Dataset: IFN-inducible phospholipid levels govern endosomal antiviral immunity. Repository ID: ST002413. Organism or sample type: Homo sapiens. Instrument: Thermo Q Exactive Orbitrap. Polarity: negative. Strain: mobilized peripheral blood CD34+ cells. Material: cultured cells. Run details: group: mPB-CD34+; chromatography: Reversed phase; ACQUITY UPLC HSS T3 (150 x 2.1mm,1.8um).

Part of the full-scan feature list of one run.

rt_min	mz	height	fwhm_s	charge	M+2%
10.67	230.987	6.9e3	22	-	-
10.69	198.942	8.5e3	15	-	-
10.69	795.598	7.2e3	10	-	-
10.69	511.185	6.8e3	13	-	-
10.72	517.371	3.3e4	7	-	-
10.72	203.033	7.5e3	21	-	-
10.72	270.976	7.0e3	23	-	-
10.74	711.629	1.8e4	26	1	-
10.74	183.005	9.4e3	23	-	-
10.74	644.422	9.3e3	14	-	-
10.74	563.224	8.5e3	52	-	-
10.74	197.020	7.3e3	23	-	-
10.74	461.100	7.1e3	17	-	-
10.74	1180.007	5.8e3	14	-	-
10.76	951.526	3.6e4	7	1	-
10.76	269.152	1.6e4	23	-	-
10.76	255.136	1.4e4	19	-	-
10.76	166.087	9.6e3	28	-	-
10.76	800.555	9.3e3	15	-	-
10.76	209.005	9.1e3	45	-	-
10.76	211.109	8.3e3	10	-	-
10.76	465.308	7.2e3	16	-	-
10.76	164.895	6.9e3	33	-	-
10.76	453.306	6.8e3	10	-	-
10.79	475.324	3.6e4	19	1	-
10.79	535.388	1.0e4	26	-	-
10.79	521.330	1.0e4	34	-	-
10.79	895.660	7.1e3	15	-	-
10.81	481.286	1.1e4	97	-	-
10.83	823.554	2.6e4	4	-	-
10.83	579.387	1.9e4	13	-	-
10.83	344.981	1.0e4	52	-	-
10.83	694.484	7.9e3	8	-	-
10.83	358.997	7.4e3	17	-	-
10.86	795.522	2.4e4	6	-	-
10.86	478.151	9.8e3	39	-	-
10.86	283.282	7.1e3	24	-	-
10.88	461.345	3.5e4	8	-	-
10.88	161.936	7.6e3	10	-	-
10.90	693.481	1.5e4	17	-	-
